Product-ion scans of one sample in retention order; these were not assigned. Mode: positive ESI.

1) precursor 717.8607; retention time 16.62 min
VS [>50%]: 329.145
S [15-50%]: 185.165,187.072,213.161,223.107,258.108,301.150,310.140,330.148
M [4-15%]: 187.110,229.155,230.116,243.137,259.112,360.220,362.199,553.778,586.260

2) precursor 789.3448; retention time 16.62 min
VS [>50%]: 303.109,406.174,461.217,537.212
S [15-50%]: 189.096,207.114,215.141,229.151,235.106,243.133,253.119,348.135,388.165,462.210,519.197,520.187,521.172,555.217

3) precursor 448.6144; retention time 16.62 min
VS [>50%]: 173.129,217.133,302.172
S [15-50%]: 120.079,129.101,132.103,157.097,185.091,187.107,201.125,205.119,215.139,229.120,245.129,245.188,246.145,316.151,332.156

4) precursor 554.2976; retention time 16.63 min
VS [>50%]: 173.129,189.087,201.123
S [15-50%]: 161.092,166.086,267.134,270.145,318.145
M [4-15%]: 116.070,120.081,143.081,171.076,174.132,202.127,249.123,288.155,336.154,371.193

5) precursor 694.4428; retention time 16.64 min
VS [>50%]: 251.150,379.209,492.293
S [15-50%]: 110.071,215.139,223.155,242.148,252.152,313.182,342.130,355.235,361.199,426.271,444.281,493.297,563.328
M [4-15%]: 362.189,564.331

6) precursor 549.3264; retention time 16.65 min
VS [>50%]: 132.102,245.183,263.138,302.134
S [15-50%]: 120.081,129.101,136.074,166.087,173.094,173.126,199.072,201.125,215.140,243.134,270.149,284.157,354.168,371.225

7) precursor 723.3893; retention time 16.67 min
VS [>50%]: 185.165,213.159
S [15-50%]: 214.162
M [4-15%]: 132.102,136.076,186.166,215.138,217.151,261.141,263.139,300.156,300.190,357.213,406.168,481.270,486.150,540.302,720.368

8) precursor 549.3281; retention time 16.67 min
VS [>50%]: 132.102,215.140,245.185,263.138,302.135,415.217
S [15-50%]: 102.055,120.079,129.103,166.086,173.093,189.087,201.121,203.139,217.080,243.133,267.131,303.137

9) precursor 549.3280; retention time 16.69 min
VS [>50%]: 132.102,263.138,302.135
S [15-50%]: 129.100,145.097,159.090,173.090,187.071,215.139,243.132,245.186,246.186,303.136,369.177,387.222,415.219,416.222,547.294

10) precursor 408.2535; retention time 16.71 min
VS [>50%]: 118.086,120.080,254.161,401.229
S [15-50%]: 121.087,132.100,166.086,171.115,187.109,229.155,237.134,292.189,293.158,302.169,351.696,352.199,367.244,373.234

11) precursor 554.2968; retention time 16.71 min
VS [>50%]: 161.092,173.127,189.087,201.122,267.135
S [15-50%]: 120.081,129.102,132.102,155.081,159.088,166.085,171.076,215.139,249.122,270.144,318.145,336.158,371.225

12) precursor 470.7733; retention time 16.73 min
VS [>50%]: 120.081,233.164
S [15-50%]: 173.129,201.124,229.155,244.129,272.160,446.258
M [4-15%]: 143.081,197.128,203.141,229.118,231.095,242.154,245.131,246.145,248.161,343.198

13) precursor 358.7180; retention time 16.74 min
VS [>50%]: 173.129,201.123
S [15-50%]: 120.081,129.102,132.100,143.118,170.061,183.113,200.139,202.128,213.122,215.139,237.136,254.161
M [4-15%]: 141.103,159.090,171.110,189.123

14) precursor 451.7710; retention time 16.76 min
VS [>50%]: 173.129
M [4-15%]: 118.086,120.080,129.103,174.131,201.123,215.139,254.161,279.163,293.159,302.171,351.699,352.199,401.230,449.236
W [<4%]: 132.102,136.075,284.153

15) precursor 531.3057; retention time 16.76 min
VS [>50%]: 215.139
S [15-50%]: 216.141
M [4-15%]: 120.081,362.206
W [<4%]: 132.102,243.136,272.162,329.146,350.690,363.209,408.239

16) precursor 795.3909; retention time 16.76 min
VS [>50%]: 300.138,384.191,580.278
S [15-50%]: 169.096,216.096,439.233,464.201,515.227,516.228,581.283,582.282,678.294
M [4-15%]: 132.099,301.139,367.161,385.191,463.200,660.280

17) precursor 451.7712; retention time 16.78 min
VS [>50%]: 173.129
S [15-50%]: 201.124
M [4-15%]: 118.087,174.132,254.160,293.161,302.171,351.701,352.202,401.229
W [<4%]: 120.082,128.107,279.164,342.695

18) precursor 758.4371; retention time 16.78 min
VS [>50%]: 187.108
S [15-50%]: 288.155
M [4-15%]: 188.110,401.239,665.373
W [<4%]: 189.112,500.307

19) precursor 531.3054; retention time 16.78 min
VS [>50%]: 215.139
M [4-15%]: 120.082,216.142,245.126,263.139,362.207
W [<4%]: 187.106,217.137,272.158,300.155,350.690

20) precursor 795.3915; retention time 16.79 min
VS [>50%]: 300.137,384.187,580.281
S [15-50%]: 169.097,201.123,216.098,229.154,439.231,463.200,497.213,515.229,516.240,581.281,582.278,678.288,777.356
M [4-15%]: 120.079,215.142

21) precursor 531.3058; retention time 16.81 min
VS [>50%]: 215.140
S [15-50%]: 120.081,216.142
M [4-15%]: 136.075,187.107,201.122,215.102,249.124,253.121,263.140,286.176,346.195,350.691,362.208
W [<4%]: 243.135,277.117,299.172,300.153

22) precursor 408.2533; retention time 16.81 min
VS [>50%]: 120.081,166.086
S [15-50%]: 104.054,118.085,129.102,132.102,136.072,171.112,187.106,197.129,199.179,215.141,231.110,233.159,238.130,244.167,249.123,296.154

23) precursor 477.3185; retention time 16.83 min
VS [>50%]: 199.180,227.175
M [4-15%]: 120.081,166.087,200.183,201.123,215.137,228.178,229.151,263.139,284.124,307.678,308.181,331.231,340.255,364.219,369.209,397.209

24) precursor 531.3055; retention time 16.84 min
VS [>50%]: 215.139
S [15-50%]: 120.079,187.108
M [4-15%]: 101.072,159.113,166.088,197.128,201.121,215.103,216.143,247.128,249.122,253.116,263.140,277.119,319.137,346.193,362.208

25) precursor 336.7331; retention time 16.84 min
VS [>50%]: 132.101,299.219,327.212
S [15-50%]: 120.081,187.142,197.105,328.216
M [4-15%]: 136.075,150.116,155.084,157.109,197.126,214.127,233.149,265.115,300.227,310.188,326.224

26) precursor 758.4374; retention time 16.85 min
VS [>50%]: 187.108
S [15-50%]: 288.154
M [4-15%]: 188.112,401.236
W [<4%]: 189.114,289.161,500.305

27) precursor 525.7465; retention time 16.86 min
VS [>50%]: 129.102,273.134
S [15-50%]: 120.081,130.066,132.103,159.093,183.149,201.122,225.065,229.155,240.133,253.118,258.143,260.197,274.136,277.118,284.106,301.130

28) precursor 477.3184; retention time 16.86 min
VS [>50%]: 199.181,227.175
S [15-50%]: 200.184,228.177,307.678
M [4-15%]: 120.081,201.121,215.138,229.119,231.059,233.150,284.123,331.237,364.219,364.725,369.212,397.209,475.330

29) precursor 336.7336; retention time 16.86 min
VS [>50%]: 132.102,299.218,327.212
S [15-50%]: 120.081,150.113,157.109,169.108,187.145,197.102,214.131,233.149,282.190,300.222,328.218
M [4-15%]: 112.085,265.117,310.190,326.228

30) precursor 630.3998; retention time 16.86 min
VS [>50%]: 297.155,315.166,428.251
S [15-50%]: 129.102,166.087,171.112,173.129,185.165,201.123,203.139,227.174,228.136,287.170,382.241,383.233,400.254,410.239,523.326

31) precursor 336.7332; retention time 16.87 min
VS [>50%]: 132.102,299.219,327.213
S [15-50%]: 187.145,197.103,214.130,233.151,300.221,326.230,328.220
M [4-15%]: 150.113,155.081,157.110,169.109,169.133,215.137,231.155,282.192

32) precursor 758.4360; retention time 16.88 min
VS [>50%]: 187.108
S [15-50%]: 188.110,288.155
M [4-15%]: 120.078,132.100,182.079,201.097,247.129,289.158,301.148,314.170,358.157,401.237,403.243,429.203,754.863,758.426
W [<4%]: 229.118

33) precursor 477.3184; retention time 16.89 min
VS [>50%]: 199.181,227.175
S [15-50%]: 120.081,133.085,200.138,200.186,201.124,215.139,228.176,231.098,246.089,284.124,307.679,475.328
M [4-15%]: 229.115,263.140,340.261,364.223

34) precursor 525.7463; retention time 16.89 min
VS [>50%]: 120.080,253.119,273.132,277.120
S [15-50%]: 129.102,132.100,159.090,166.085,177.098,215.141,229.156,235.108,243.137,249.121,260.197,274.133,301.129,364.148

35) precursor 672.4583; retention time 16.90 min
VS [>50%]: 129.102,215.139,230.117,655.410
S [15-50%]: 120.082,166.089,185.125,197.102,197.130,201.123,214.132,229.153,247.129,251.103,263.141,301.126,326.172,443.247

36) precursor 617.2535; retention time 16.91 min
VS [>50%]: 166.087
S [15-50%]: 120.080,132.102,173.129,185.167,188.076,201.121,213.161,215.139,229.154,244.096,294.138,351.699,384.226,387.223,430.202,483.292,615.338

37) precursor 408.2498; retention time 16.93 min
VS [>50%]: 129.102,326.171
S [15-50%]: 104.054,118.087,120.081,166.086,187.108,249.125,327.171
M [4-15%]: 119.088,157.134,183.148,211.145,219.080,224.174,231.113,242.185,247.073

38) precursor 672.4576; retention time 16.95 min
VS [>50%]: 129.102,132.103,227.104,229.121,229.157,230.115,231.113,243.134,263.139,326.169
S [15-50%]: 159.077,166.085,185.094,201.123,215.140,297.159,559.359,655.416

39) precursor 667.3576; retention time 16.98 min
VS [>50%]: 230.114
S [15-50%]: 231.116,297.155,325.150
M [4-15%]: 129.102,133.060,213.085,229.158,298.156,326.155,343.197,410.239,438.235
W [<4%]: 120.081,215.138,243.138,439.235

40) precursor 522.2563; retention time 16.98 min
VS [>50%]: 127.087,143.119,175.090,203.084,260.107
S [15-50%]: 120.081,150.058,171.112,261.109,263.143,345.195
M [4-15%]: 104.052,129.102,136.076,159.091,176.092,201.122,204.086

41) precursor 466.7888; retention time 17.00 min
VS [>50%]: 201.123
S [15-50%]: 202.124,229.118,229.155,428.285
M [4-15%]: 116.068,120.080,132.102,136.076,173.128,183.111,184.099,249.162,260.197,277.157,332.165,429.290,465.200

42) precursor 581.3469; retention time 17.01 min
VS [>50%]: 229.154
S [15-50%]: 120.079,129.103,136.076,159.090,166.086,169.092,182.081,187.072,197.131,205.100,226.115,233.152,282.181,353.216,387.223,397.243,398.244

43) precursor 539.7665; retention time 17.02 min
VS [>50%]: 188.070,205.097
S [15-50%]: 120.081,159.092,183.151,206.100,211.146,235.117,415.234
M [4-15%]: 132.102,166.089,189.073,259.090,279.172,299.171,318.182,381.166,412.259

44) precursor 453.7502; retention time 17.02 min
VS [>50%]: 229.154
S [15-50%]: 120.080,173.129,200.138,230.076
M [4-15%]: 129.103,166.089,185.056,189.073,201.124,202.081,212.103,228.133,230.158,233.165,241.033,281.114,288.201

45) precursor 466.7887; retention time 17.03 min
VS [>50%]: 201.123,428.284
S [15-50%]: 120.081,229.117,229.153
M [4-15%]: 129.101,132.098,136.078,141.101,156.103,166.087,169.097,243.134,249.158,260.199,282.184,429.293,445.243

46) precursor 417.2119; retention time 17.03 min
VS [>50%]: 263.138
S [15-50%]: 118.085,120.081,143.117,157.134,159.094,166.089,185.127,187.106,197.129,199.183,201.121,215.141,227.175,252.146,285.084,295.152,406.187

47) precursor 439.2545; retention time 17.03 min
VS [>50%]: 201.123
S [15-50%]: 120.081,147.114,229.154
M [4-15%]: 101.073,116.073,129.101,130.085,136.076,165.055,166.085,183.114,202.128,215.138,243.107,326.206,375.200,386.174

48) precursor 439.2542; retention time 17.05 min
VS [>50%]: 201.123
S [15-50%]: 120.080,147.112,229.155,326.205
M [4-15%]: 129.104,132.100,136.075,165.054,182.080,211.146,215.139,229.117,233.166,243.109,260.197,373.151,390.181

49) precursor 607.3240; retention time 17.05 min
VS [>50%]: 361.223,389.217,518.261
S [15-50%]: 120.081,177.102,185.129,205.099,219.097,242.149,263.136,277.117,334.140,362.224,366.164,367.165,405.178,423.189,519.264

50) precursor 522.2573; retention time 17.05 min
VS [>50%]: 120.081,127.087,143.118,175.091,203.084,260.105
S [15-50%]: 136.076,150.059,159.091,167.088,171.114,201.122,202.126,215.137,217.095,244.096,263.141,289.118

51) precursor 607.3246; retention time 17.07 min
VS [>50%]: 120.081,177.102,185.129,201.088,205.097,242.150,361.223
S [15-50%]: 157.134,219.098,243.152,277.119,334.140,362.224,366.166,389.219,405.176
M [4-15%]: 206.098,249.124

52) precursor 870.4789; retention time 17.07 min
VS [>50%]: 628.326,629.330
S [15-50%]: 186.088,359.229,398.169,497.239,623.296,640.293,641.297,739.357,741.375
M [4-15%]: 217.116,399.166,498.230,622.279,721.360,740.382,852.444

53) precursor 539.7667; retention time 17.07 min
VS [>50%]: 120.082,188.071,205.097
S [15-50%]: 129.099,132.102,136.077,159.090,211.146,215.138,229.122,229.154,243.137,249.121,267.136,277.119,279.170,381.164,415.237

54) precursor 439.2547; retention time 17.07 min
VS [>50%]: 201.124,229.154
S [15-50%]: 120.081,147.112,202.125,229.118,260.198
M [4-15%]: 101.071,129.101,130.088,141.101,156.104,165.053,183.113,183.150,243.109,390.175,391.181

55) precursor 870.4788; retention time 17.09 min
VS [>50%]: 628.330
S [15-50%]: 398.168,622.282,629.338,640.294,739.366,740.369
M [4-15%]: 229.156,243.135,279.138,341.221,480.210,497.236,498.240,611.304,630.335,641.300,721.349

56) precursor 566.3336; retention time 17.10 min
VS [>50%]: 136.075,249.159,253.119,296.197
S [15-50%]: 120.081,137.079,143.117,173.128,183.115,201.124,229.153,277.154,297.201,314.207
M [4-15%]: 171.111,215.140,217.117,250.161

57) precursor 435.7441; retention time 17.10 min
VS [>50%]: 201.123
S [15-50%]: 120.081,132.101,215.139,229.118,287.135,398.167
M [4-15%]: 129.102,130.086,147.114,183.114,197.129,229.158,231.170,243.133,260.198,373.149,390.176

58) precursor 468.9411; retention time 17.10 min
VS [>50%]: 120.081,166.086
S [15-50%]: 116.070,129.103,136.077,173.127,182.082,200.139,201.123,229.119,229.154
M [4-15%]: 101.072,121.083,149.060,168.089,185.165,215.139,228.134

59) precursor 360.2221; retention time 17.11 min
VS [>50%]: 201.123
S [15-50%]: 120.080,129.101,141.100,156.101,183.115,184.098
M [4-15%]: 110.070,113.067,116.070,130.079,132.102,136.040,166.092,185.057,202.127,215.139,231.101

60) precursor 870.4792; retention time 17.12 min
VS [>50%]: 628.330
S [15-50%]: 229.156,279.134,398.167,629.326,640.293,641.294,739.359
M [4-15%]: 217.121,359.224,399.178,416.249,469.241,497.233,511.236,622.285,630.289,721.353

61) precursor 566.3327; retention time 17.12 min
VS [>50%]: 136.075,201.124,249.159,253.117,296.197
S [15-50%]: 120.082,129.101,132.100,159.094,173.129,183.111,229.154,243.133,268.164,277.154,314.207,364.187
M [4-15%]: 258.142

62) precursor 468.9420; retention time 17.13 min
VS [>50%]: 120.081,166.087
S [15-50%]: 102.057,116.070,129.103,136.077,167.086,173.129,200.140,201.121,215.140,228.134,229.121,229.156,242.148,243.132,353.181,358.194

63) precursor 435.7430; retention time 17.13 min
VS [>50%]: 201.123
M [4-15%]: 101.070,110.070,120.082,129.103,132.101,141.103,147.114,166.086,183.113,202.126,215.137,229.119,243.108,260.197,287.134,390.173,398.167

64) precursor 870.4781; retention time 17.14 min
VS [>50%]: 279.133,628.327
S [15-50%]: 398.167,497.236,629.332,640.289,739.354
M [4-15%]: 229.152,243.134,253.113,274.087,287.134,399.165,473.225,611.306,630.345,641.289,740.351

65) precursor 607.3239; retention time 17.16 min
VS [>50%]: 120.081,177.102,185.128,201.087,205.098,242.150,361.223
S [15-50%]: 157.134,219.097,263.138,277.118,330.142,334.139,389.218,405.177
M [4-15%]: 136.075,243.150,366.165

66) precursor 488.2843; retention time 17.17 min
VS [>50%]: 201.124
S [15-50%]: 101.070,197.129,242.150,243.134
M [4-15%]: 120.081,132.102,141.102,156.102,202.126,215.141,225.125,229.119,244.136,245.078,260.160
W [<4%]: 130.049,183.114

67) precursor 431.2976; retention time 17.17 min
VS [>50%]: 173.129
S [15-50%]: 174.133,201.124,231.171
M [4-15%]: 110.070,118.088,120.081,128.106,129.104,136.074,159.077,169.059,171.112,187.073,197.129,199.180,229.156,243.138

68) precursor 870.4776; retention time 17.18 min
VS [>50%]: 279.134
S [15-50%]: 187.106,280.137,398.165,416.248,497.234,628.329,739.365
M [4-15%]: 201.120,204.086,245.132,342.126,359.230,399.163,400.173,416.130,473.224,543.241

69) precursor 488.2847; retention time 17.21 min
VS [>50%]: 201.123
S [15-50%]: 197.128,242.149,243.135
M [4-15%]: 101.072,102.056,120.082,132.103,156.101,183.112,198.131,202.126,203.138,229.119,244.137,245.078,260.161,383.275

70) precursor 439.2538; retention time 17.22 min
VS [>50%]: 201.122,229.153
S [15-50%]: 116.071,120.080,132.100,137.078,147.110,165.057,183.112,185.166,202.127,203.140,211.144,213.160,215.138,227.138,230.158,263.136

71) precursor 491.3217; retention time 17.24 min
VS [>50%]: 201.124,203.138,242.150,284.125
S [15-50%]: 102.055,132.100,155.082,202.125,217.080,229.117,243.136,244.138,245.075,245.185,260.160,263.140,397.209,486.256

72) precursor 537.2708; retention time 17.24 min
VS [>50%]: 120.081
S [15-50%]: 132.102,231.098,259.092,279.170
M [4-15%]: 102.054,121.085,129.067,129.101,136.076,167.082,195.076,213.088,215.136,233.164,241.081,243.135,249.125

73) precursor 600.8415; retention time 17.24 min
VS [>50%]: 116.070,286.175,472.255
S [15-50%]: 120.081,132.102,173.129,215.139,226.120,297.192,325.188,341.180,382.212,430.738,438.236,444.259,473.252
M [4-15%]: 234.106,420.227

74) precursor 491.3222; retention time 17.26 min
VS [>50%]: 201.123,203.139,284.125
S [15-50%]: 102.055,243.134,245.075,256.129,397.208,468.364,486.258
M [4-15%]: 132.103,155.081,197.128,229.116,260.161,285.125,383.275,390.245

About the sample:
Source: Homo sapiens
Acquired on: maXis
Material: sputum
Clinical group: cystic fibrosis
Method: maXis instrument, HPLC
Study: CF sputum HPLC CF v non-CF maxis
MassIVE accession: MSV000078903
